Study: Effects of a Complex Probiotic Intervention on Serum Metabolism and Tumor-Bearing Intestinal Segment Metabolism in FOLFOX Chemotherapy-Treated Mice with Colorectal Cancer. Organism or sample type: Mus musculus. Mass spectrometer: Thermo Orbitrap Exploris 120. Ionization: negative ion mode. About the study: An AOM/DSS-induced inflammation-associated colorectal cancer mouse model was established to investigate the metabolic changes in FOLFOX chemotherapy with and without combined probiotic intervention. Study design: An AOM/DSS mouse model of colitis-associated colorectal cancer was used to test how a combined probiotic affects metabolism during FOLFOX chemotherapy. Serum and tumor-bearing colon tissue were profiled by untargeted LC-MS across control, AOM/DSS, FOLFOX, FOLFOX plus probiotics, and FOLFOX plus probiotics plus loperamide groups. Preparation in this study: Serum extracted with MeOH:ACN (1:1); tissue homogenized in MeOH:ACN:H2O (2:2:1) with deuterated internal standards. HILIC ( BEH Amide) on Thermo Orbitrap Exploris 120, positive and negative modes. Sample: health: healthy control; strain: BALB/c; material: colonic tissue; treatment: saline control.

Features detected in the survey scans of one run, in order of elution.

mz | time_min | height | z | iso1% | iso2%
304.103 | 2.61 | 6.5e5 | - | - | -
548.374 | 2.61 | 6.0e5 | 1 | 30 | -
269.087 | 2.61 | 5.7e5 | - | - | -
252.144 | 2.61 | 5.7e5 | - | - | -
190.035 | 2.61 | 5.5e5 | - | - | -
308.134 | 2.61 | 5.3e5 | - | - | -
321.129 | 2.61 | 5.1e5 | - | - | -
209.066 | 2.61 | 4.7e5 | - | - | -
251.124 | 2.61 | 4.4e5 | - | - | -
233.113 | 2.61 | 4.0e5 | - | - | -
278.087 | 2.61 | 3.8e5 | - | - | -
255.119 | 2.61 | 3.7e5 | - | - | -
102.019 | 2.61 | 3.7e5 | - | - | -
242.100 | 2.61 | 3.4e5 | - | - | -
421.271 | 2.61 | 3.4e5 | 1 | 24 | 42
177.040 | 2.61 | 3.3e5 | - | - | -
279.192 | 2.61 | 3.3e5 | - | - | -
268.121 | 2.61 | 3.2e5 | - | - | -
340.160 | 2.61 | 2.5e5 | - | - | -
322.113 | 2.61 | 2.5e5 | - | - | -
304.150 | 2.61 | 2.4e5 | - | - | -
218.114 | 2.61 | 2.2e5 | - | - | -
166.062 | 2.61 | 2.0e5 | - | - | -
198.089 | 2.61 | 1.9e5 | - | - | -
321.213 | 2.61 | 1.9e5 | - | - | -
263.124 | 2.61 | 1.8e5 | - | - | -
551.349 | 2.61 | 1.7e5 | - | - | -
223.131 | 2.61 | 1.6e5 | - | - | -
488.353 | 2.61 | 1.6e5 | - | - | -
292.150 | 2.61 | 1.5e5 | - | - | -
278.123 | 2.61 | 1.5e5 | - | - | -
305.238 | 2.61 | 1.5e5 | - | - | -
212.090 | 2.62 | 1.6e6 | 1 | 8 | -
225.108 | 2.62 | 7.6e5 | 1 | 9 | -
227.139 | 2.62 | 6.4e5 | 1 | 12 | -
99.008 | 2.62 | 5.4e5 | - | - | -
323.117 | 2.62 | 4.2e5 | - | - | -
239.076 | 2.62 | 3.7e5 | - | - | -
254.220 | 2.62 | 3.6e5 | - | - | -
226.074 | 2.62 | 3.0e5 | - | - | -
113.024 | 2.62 | 2.7e5 | - | - | -
215.064 | 2.62 | 2.6e5 | - | - | -
619.447 | 2.62 | 2.2e5 | - | - | -
299.136 | 2.62 | 1.9e5 | - | - | -
221.066 | 2.62 | 1.7e5 | - | - | -
181.047 | 2.63 | 1.4e6 | 1 | 5 | -
154.036 | 2.63 | 9.6e5 | - | - | -
288.075 | 2.63 | 7.8e5 | - | - | -
116.035 | 2.64 | 1.1e6 | - | - | -
139.026 | 2.64 | 8.4e5 | - | - | -
229.144 | 2.64 | 5.9e5 | 1 | 13 | -
129.019 | 2.64 | 5.4e5 | - | - | -
74.024 | 2.64 | 3.5e5 | - | - | -
348.126 | 2.64 | 2.6e5 | - | - | -
176.056 | 2.64 | 2.4e5 | - | - | -
395.255 | 2.64 | 2.4e5 | 1 | 23 | -
468.169 | 2.64 | 1.8e5 | - | - | -
272.124 | 2.64 | 1.8e5 | - | - | -
138.042 | 2.64 | 1.7e5 | - | - | -
183.028 | 2.64 | 1.5e5 | - | - | -
209.045 | 2.64 | 1.5e5 | - | - | -
142.050 | 2.65 | 3.5e5 | - | - | -
367.104 | 2.65 | 2.2e5 | - | - | -
305.016 | 2.65 | 1.9e5 | - | - | -
370.077 | 2.65 | 1.7e5 | - | - | -
96.020 | 2.65 | 1.6e5 | - | - | -
252.062 | 2.65 | 1.5e5 | - | - | -
264.034 | 2.65 | 1.5e5 | - | - | -
228.083 | 2.66 | 9.1e5 | - | - | -
235.075 | 2.66 | 4.2e5 | - | - | -
301.129 | 2.66 | 2.6e5 | - | - | -
172.061 | 2.66 | 2.2e5 | - | - | -
292.129 | 2.66 | 1.8e5 | - | - | -
156.052 | 2.66 | 1.8e5 | - | - | -
191.045 | 2.66 | 1.8e5 | - | - | -
226.057 | 2.66 | 1.7e5 | - | - | -
354.101 | 2.66 | 1.6e5 | - | - | -
192.017 | 2.66 | 1.5e5 | - | - | -
156.990 | 2.67 | 1.9e6 | - | - | -
187.108 | 2.67 | 1.6e6 | 1 | 7 | -
283.077 | 2.67 | 1.0e6 | 1 | 9 | -
223.019 | 2.67 | 2.0e5 | - | - | -
219.977 | 2.68 | 7.9e5 | - | - | -
299.005 | 2.68 | 5.8e5 | - | - | -
130.050 | 2.68 | 5.3e5 | - | - | -
143.991 | 2.68 | 4.6e5 | - | - | -
487.235 | 2.68 | 1.8e5 | - | - | -
301.979 | 2.68 | 1.5e5 | - | - | -
237.087 | 2.70 | 1.4e6 | - | - | -
155.001 | 2.70 | 4.3e5 | - | - | -
371.135 | 2.70 | 4.0e5 | - | - | -
299.072 | 2.70 | 2.2e5 | - | - | -
99.006 | 2.70 | 2.0e5 | - | - | -
267.009 | 2.70 | 1.9e5 | - | - | -
259.069 | 2.70 | 1.9e5 | - | - | -
251.103 | 2.70 | 1.9e5 | - | - | -
244.066 | 2.71 | 1.1e6 | 1 | 8 | -
330.122 | 2.71 | 9.5e5 | 1 | 12 | -
233.020 | 2.71 | 9.1e5 | 1 | 5 | -
272.061 | 2.71 | 6.1e5 | - | - | -
372.057 | 2.71 | 5.0e5 | 1 | 23 | 17
244.043 | 2.71 | 5.0e5 | - | - | -
319.076 | 2.71 | 4.1e5 | - | - | -
273.065 | 2.71 | 3.4e5 | - | - | -
293.029 | 2.71 | 3.2e5 | - | - | -
314.138 | 2.71 | 2.6e5 | - | - | -
217.047 | 2.71 | 2.5e5 | - | - | -
277.216 | 2.71 | 2.5e5 | - | - | -
162.939 | 2.71 | 2.3e5 | - | - | -
311.163 | 2.71 | 2.3e5 | 1 | 20 | -
395.061 | 2.71 | 2.2e5 | - | - | -
470.035 | 2.71 | 1.8e5 | - | - | -
284.061 | 2.71 | 1.8e5 | - | - | -
248.994 | 2.71 | 1.7e5 | - | - | -
404.008 | 2.71 | 1.7e5 | - | - | -
290.054 | 2.72 | 1.6e6 | 1 | 18 | 17
230.046 | 2.72 | 1.5e6 | 1 | 7 | -
236.004 | 2.72 | 1.4e6 | 1 | 7 | -
328.106 | 2.72 | 1.4e6 | 1 | 11 | -
306.032 | 2.72 | 1.3e6 | 1 | 12 | -
253.030 | 2.72 | 6.1e5 | - | - | -
226.996 | 2.72 | 6.0e5 | - | - | -
246.020 | 2.72 | 4.8e5 | - | - | -
388.033 | 2.72 | 4.8e5 | 1 | 15 | 13
369.119 | 2.72 | 4.4e5 | - | - | -
227.066 | 2.72 | 3.2e5 | - | - | -
379.084 | 2.72 | 3.2e5 | - | - | -
259.012 | 2.72 | 2.6e5 | - | - | -
340.070 | 2.72 | 2.5e5 | - | - | -
360.070 | 2.72 | 2.4e5 | - | - | -
309.006 | 2.72 | 2.4e5 | - | - | -
258.054 | 2.72 | 2.3e5 | - | - | -
228.993 | 2.72 | 2.2e5 | - | - | -
276.065 | 2.72 | 2.1e5 | - | - | -
336.061 | 2.72 | 1.8e5 | - | - | -
261.054 | 2.72 | 1.7e5 | - | - | -
100.040 | 2.72 | 1.6e5 | - | - | -
258.145 | 2.73 | 1.8e6 | 1 | 11 | -
73.029 | 2.73 | 7.4e5 | - | - | -
215.032 | 2.73 | 3.5e5 | - | - | -
142.020 | 2.73 | 3.2e5 | - | - | -
244.129 | 2.73 | 2.7e5 | - | - | -
157.025 | 2.73 | 2.4e5 | - | - | -
173.092 | 2.74 | 1.7e6 | - | - | -
308.055 | 2.74 | 4.6e5 | - | - | -
309.111 | 2.74 | 4.0e5 | - | - | -
179.107 | 2.74 | 3.1e5 | - | - | -
309.279 | 2.74 | 2.7e5 | - | - | -
267.098 | 2.74 | 2.2e5 | - | - | -
222.951 | 2.74 | 1.9e5 | - | - | -
179.022 | 2.74 | 1.8e5 | - | - | -
223.097 | 2.74 | 1.7e5 | - | - | -
302.072 | 2.75 | 1.7e6 | 1 | 9 | -
341.082 | 2.75 | 1.1e6 | 1 | 11 | -
283.027 | 2.75 | 5.7e5 | 1 | 19 | -
359.013 | 2.75 | 4.2e5 | 1 | 20 | -
203.999 | 2.75 | 4.1e5 | - | - | -
174.992 | 2.75 | 2.6e5 | - | - | -
235.973 | 2.75 | 2.2e5 | - | - | -
381.006 | 2.75 | 2.2e5 | - | - | -
234.975 | 2.75 | 2.1e5 | - | - | -
343.036 | 2.75 | 1.8e5 | - | - | -
116.928 | 2.75 | 1.6e5 | - | - | -
208.984 | 2.76 | 1.9e6 | - | - | -
203.103 | 2.76 | 1.1e6 | 1 | 9 | -
167.020 | 2.76 | 2.7e5 | - | - | -
137.035 | 2.76 | 2.0e5 | - | - | -
328.044 | 2.76 | 1.7e5 | - | - | -
272.999 | 2.77 | 4.8e5 | - | - | -
288.973 | 2.77 | 3.2e5 | - | - | -
352.120 | 2.77 | 2.7e5 | - | - | -
410.155 | 2.77 | 2.6e5 | - | - | -
213.124 | 2.77 | 1.6e5 | - | - | -
433.068 | 2.78 | 5.9e5 | - | - | -
316.033 | 2.78 | 3.8e5 | - | - | -
306.085 | 2.78 | 2.7e5 | - | - | -
387.106 | 2.78 | 2.7e5 | - | - | -
326.995 | 2.78 | 2.4e5 | - | - | -
894.068 | 2.78 | 2.4e5 | 1 | 34 | -
403.101 | 2.78 | 2.1e5 | - | - | -
134.894 | 2.78 | 1.5e5 | - | - | -
885.082 | 2.80 | 5.0e5 | - | - | -
948.588 | 2.80 | 4.8e5 | - | - | -
338.011 | 2.80 | 4.5e5 | - | - | -
88.004 | 2.80 | 2.9e5 | - | - | -
367.091 | 2.80 | 1.6e5 | - | - | -
874.593 | 2.81 | 1.9e6 | 1 | 82 | 28
937.100 | 2.81 | 1.6e6 | 2 | 179 | -
1186.627 | 2.81 | 1.6e6 | 1 | 103 | 53
79.957 | 2.81 | 1.4e6 | - | - | -
1124.621 | 2.81 | 1.2e6 | 1 | 112 | 51
812.086 | 2.81 | 1.2e6 | 1 | 62 | 25
999.607 | 2.81 | 1.2e6 | 1 | 85 | 42
125.006 | 2.81 | 1.1e6 | - | - | -
1187.127 | 2.81 | 1.0e6 | 2 | 164 | -
374.035 | 2.81 | 9.4e5 | - | - | -
125.004 | 2.81 | 4.6e5 | - | - | -
83.231 | 2.81 | 3.6e5 | - | - | -
97.122 | 2.81 | 3.5e5 | - | - | -
1144.095 | 2.81 | 3.0e5 | - | - | -
628.057 | 2.81 | 2.4e5 | - | - | -
503.040 | 2.81 | 2.4e5 | - | - | -
560.063 | 2.81 | 2.2e5 | - | - | -
111.013 | 2.81 | 1.8e5 | - | - | -
180.006 | 2.81 | 1.8e5 | - | - | -
158.045 | 2.81 | 1.7e5 | - | - | -
904.602 | 2.81 | 1.6e5 | - | - | -
284.946 | 2.81 | 1.5e5 | - | - | -
749.578 | 2.81 | 1.5e5 | - | - | -
1073.602 | 2.82 | 5.4e5 | - | - | -
328.235 | 2.82 | 3.9e5 | - | - | -
1135.110 | 2.82 | 3.7e5 | - | - | -
1198.616 | 2.82 | 3.0e5 | 1 | 68 | -
956.574 | 2.82 | 2.9e5 | 1 | 37 | 31
1081.588 | 2.82 | 2.8e5 | 1 | 72 | 39
1080.590 | 2.82 | 2.4e5 | - | - | -
955.576 | 2.82 | 2.3e5 | - | - | -
227.128 | 2.82 | 2.0e5 | - | - | -
532.079 | 2.82 | 2.0e5 | - | - | -
329.038 | 2.82 | 1.7e5 | - | - | -
886.581 | 2.82 | 1.6e5 | - | - | -
1144.598 | 2.82 | 1.6e5 | - | - | -
181.028 | 2.83 | 6.4e5 | - | - | -
205.064 | 2.83 | 4.7e5 | - | - | -
1010.096 | 2.83 | 4.5e5 | - | - | -
947.588 | 2.83 | 4.4e5 | - | - | -
1146.098 | 2.83 | 3.9e5 | 1 | 65 | 51
893.068 | 2.83 | 2.8e5 | - | - | -
1073.104 | 2.83 | 2.5e5 | - | - | -
1018.083 | 2.83 | 2.4e5 | 2 | 76 | -
1011.594 | 2.83 | 2.3e5 | - | - | -
1010.596 | 2.83 | 2.3e5 | - | - | -
267.232 | 2.83 | 1.8e5 | - | - | -
822.575 | 2.83 | 1.7e5 | 1 | 63 | -
1162.074 | 2.83 | 1.7e5 | 1 | 60 | -
445.105 | 2.83 | 1.7e5 | - | - | -
301.216 | 2.83 | 1.6e5 | - | - | -
166.029 | 2.83 | 1.5e5 | - | - | -
305.247 | 2.84 | 1.3e6 | 1 | 26 | -
896.072 | 2.84 | 7.7e5 | 1 | 32 | 40
1021.084 | 2.84 | 5.7e5 | 1 | 53 | 54
912.045 | 2.84 | 5.0e5 | 1 | 26 | 39
329.248 | 2.84 | 3.2e5 | - | - | -
1037.059 | 2.84 | 3.2e5 | 1 | 41 | 51
304.069 | 2.84 | 2.7e5 | - | - | -
521.033 | 2.85 | 1.6e6 | 1 | 11 | 18
327.232 | 2.85 | 1.6e6 | - | - | -
364.090 | 2.85 | 1.5e6 | 1 | 11 | 4
537.004 | 2.85 | 1.0e6 | 1 | 12 | 24
646.046 | 2.85 | 1.0e6 | 1 | 17 | 28
771.058 | 2.85 | 9.7e5 | 1 | 24 | 35
662.016 | 2.85 | 7.4e5 | 1 | 18 | 32
787.031 | 2.85 | 6.3e5 | 1 | 25 | 35
242.051 | 2.85 | 5.3e5 | - | - | -
934.024 | 2.85 | 2.2e5 | - | - | -
1043.064 | 2.85 | 1.7e5 | - | - | -
396.004 | 2.86 | 1.4e6 | 1 | 21 | 31
301.201 | 2.86 | 1.1e6 | - | - | -
411.981 | 2.86 | 9.9e5 | 1 | 8 | 14
331.011 | 2.86 | 8.4e5 | 1 | 17 | 22
346.989 | 2.86 | 7.7e5 | - | - | -
331.263 | 2.86 | 6.9e5 | - | - | -
385.221 | 2.86 | 5.9e5 | - | - | -
320.061 | 2.86 | 4.0e5 | - | - | -
683.997 | 2.86 | 3.4e5 | - | - | -
307.263 | 2.86 | 3.2e5 | - | - | -
809.010 | 2.86 | 3.0e5 | - | - | -
793.037 | 2.86 | 2.9e5 | 1 | 24 | -
543.012 | 2.86 | 2.8e5 | - | - | -
227.960 | 2.86 | 2.8e5 | - | - | -
668.026 | 2.86 | 2.3e5 | - | - | -
302.051 | 2.86 | 2.2e5 | - | - | -
389.289 | 2.86 | 2.1e5 | - | - | -
918.052 | 2.86 | 2.1e5 | - | - | -
618.144 | 2.86 | 2.0e5 | - | - | -
811.006 | 2.86 | 1.7e5 | - | - | -
217.082 | 2.87 | 9.1e5 | - | - | -
558.981 | 2.87 | 5.4e5 | - | - | -
258.082 | 2.87 | 4.7e5 | - | - | -
209.948 | 2.87 | 4.4e5 | - | - | -
274.060 | 2.87 | 3.3e5 | - | - | -
198.074 | 2.87 | 2.8e5 | - | - | -
543.002 | 2.87 | 2.8e5 | 1 | 33 | 40
493.983 | 2.87 | 2.7e5 | - | - | -
323.077 | 2.87 | 2.4e5 | - | - | -
478.007 | 2.87 | 2.3e5 | - | - | -
574.956 | 2.87 | 2.0e5 | - | - | -
705.975 | 2.87 | 1.9e5 | - | - | -
281.995 | 2.88 | 1.1e6 | 1 | 6 | -
266.018 | 2.88 | 1.0e6 | 1 | 15 | 18
206.010 | 2.88 | 6.8e5 | - | - | -
417.999 | 2.88 | 5.9e5 | - | - | -
433.973 | 2.88 | 5.1e5 | - | - | -
267.145 | 2.88 | 4.4e5 | - | - | -
333.986 | 2.88 | 4.1e5 | 1 | 17 | 21
475.122 | 2.88 | 3.6e5 | - | - | -
428.990 | 2.88 | 3.1e5 | - | - | -
349.963 | 2.88 | 3.1e5 | - | - | -
348.021 | 2.88 | 3.0e5 | - | - | -
413.014 | 2.88 | 2.8e5 | - | - | -
142.020 | 2.88 | 2.8e5 | - | - | -
221.984 | 2.88 | 2.4e5 | - | - | -
580.969 | 2.88 | 1.6e5 | - | - | -
368.115 | 2.90 | 8.1e5 | 1 | 13 | 9
350.108 | 2.90 | 5.2e5 | - | - | -
325.088 | 2.90 | 4.6e5 | 1 | 11 | -
288.119 | 2.90 | 3.7e5 | - | - | -
351.114 | 2.90 | 3.3e5 | - | - | -
363.997 | 2.90 | 3.1e5 | - | - | -
276.101 | 2.90 | 2.5e5 | - | - | -
284.970 | 2.90 | 2.3e5 | - | - | -
268.993 | 2.90 | 2.2e5 | - | - | -
369.213 | 2.90 | 1.8e5 | - | - | -
355.980 | 2.90 | 1.8e5 | - | - | -
352.120 | 2.90 | 1.5e5 | - | - | -
496.957 | 2.90 | 1.5e5 | - | - | -
327.062 | 2.91 | 1.2e6 | 1 | 10 | -
182.031 | 2.91 | 1.1e6 | 1 | 6 | -
306.097 | 2.91 | 5.9e5 | - | - | -
167.020 | 2.91 | 4.6e5 | - | - | -
329.027 | 2.91 | 4.3e5 | - | - | -
314.027 | 2.91 | 3.8e5 | - | - | -
387.070 | 2.91 | 3.7e5 | - | - | -
341.082 | 2.91 | 3.6e5 | - | - | -
163.039 | 2.91 | 2.7e5 | - | - | -
403.048 | 2.91 | 2.5e5 | - | - | -
490.032 | 2.91 | 2.1e5 | - | - | -
424.174 | 2.91 | 2.1e5 | - | - | -
425.039 | 2.91 | 2.0e5 | - | - | -
314.171 | 2.91 | 1.8e5 | - | - | -
485.049 | 2.91 | 1.8e5 | - | - | -
304.150 | 2.91 | 1.7e5 | - | - | -
262.069 | 2.92 | 1.3e6 | 1 | 9 | -
343.036 | 2.92 | 8.1e5 | - | - | -
491.154 | 2.92 | 6.3e5 | - | - | -
322.077 | 2.92 | 6.2e5 | - | - | -
265.043 | 2.92 | 5.6e5 | - | - | -
278.043 | 2.92 | 5.4e5 | - | - | -
338.055 | 2.92 | 4.9e5 | 1 | 22 | -
224.958 | 2.92 | 4.7e5 | - | - | -
315.080 | 2.92 | 4.6e5 | - | - | -
400.135 | 2.92 | 3.8e5 | - | - | -
383.121 | 2.92 | 3.1e5 | - | - | -
218.022 | 2.92 | 2.5e5 | - | - | -
244.077 | 2.92 | 2.5e5 | - | - | -
281.017 | 2.92 | 2.5e5 | - | - | -
399.095 | 2.92 | 2.3e5 | - | - | -
299.149 | 2.92 | 2.3e5 | - | - | -
371.050 | 2.92 | 2.1e5 | - | - | -
409.065 | 2.92 | 1.9e5 | - | - | -
202.048 | 2.92 | 1.8e5 | - | - | -
274.140 | 2.92 | 1.8e5 | - | - | -
420.057 | 2.92 | 1.5e5 | - | - | -
219.977 | 2.93 | 4.1e5 | - | - | -
283.028 | 2.93 | 3.4e5 | 1 | 17 | -
299.003 | 2.93 | 3.2e5 | - | - | -
414.074 | 2.93 | 3.1e5 | - | - | -
203.999 | 2.93 | 2.5e5 | - | - | -
359.013 | 2.93 | 2.4e5 | - | - | -
306.112 | 2.93 | 1.7e5 | - | - | -
247.093 | 2.94 | 8.7e5 | - | - | -
238.049 | 2.94 | 4.6e5 | - | - | -
372.028 | 2.94 | 2.5e5 | - | - | -
174.992 | 2.94 | 2.1e5 | - | - | -
237.087 | 2.94 | 1.7e5 | - | - | -
236.004 | 2.95 | 1.2e6 | 1 | 7 | -
202.071 | 2.95 | 1.0e6 | - | - | -
75.008 | 2.95 | 8.9e5 | - | - | -
244.129 | 2.95 | 8.1e5 | - | - | -
224.067 | 2.95 | 6.7e5 | 1 | 10 | -
253.030 | 2.95 | 4.1e5 | - | - | -
352.056 | 2.95 | 4.1e5 | - | - | -
226.996 | 2.95 | 3.8e5 | - | - | -
243.061 | 2.95 | 3.7e5 | - | - | -
173.093 | 2.95 | 3.6e5 | - | - | -
245.077 | 2.95 | 2.8e5 | - | - | -
318.130 | 2.95 | 2.8e5 | - | - | -
329.102 | 2.95 | 2.3e5 | - | - | -
158.118 | 2.95 | 2.2e5 | - | - | -
125.900 | 2.95 | 1.9e5 | - | - | -
316.088 | 2.95 | 1.8e5 | - | - | -
132.030 | 2.95 | 1.8e5 | - | - | -
199.072 | 2.95 | 1.5e5 | - | - | -
135.029 | 2.96 | 1.7e6 | 1 | 4 | -
256.067 | 2.96 | 1.6e6 | - | - | -
272.044 | 2.96 | 8.0e5 | - | - | -
344.038 | 2.96 | 5.8e5 | - | - | -
154.036 | 2.96 | 4.9e5 | - | - | -
196.060 | 2.96 | 4.1e5 | - | - | -
123.902 | 2.96 | 3.7e5 | - | - | -
128.071 | 2.96 | 3.6e5 | - | - | -
215.128 | 2.96 | 3.5e5 | - | - | -
173.008 | 2.96 | 3.2e5 | - | - | -
294.109 | 2.96 | 2.9e5 | - | - | -
143.991 | 2.96 | 2.9e5 | - | - | -
354.045 | 2.96 | 2.7e5 | - | - | -
312.012 | 2.96 | 2.3e5 | - | - | -
345.177 | 2.96 | 2.3e5 | - | - | -
236.051 | 2.96 | 2.2e5 | - | - | -
203.067 | 2.96 | 2.1e5 | - | - | -
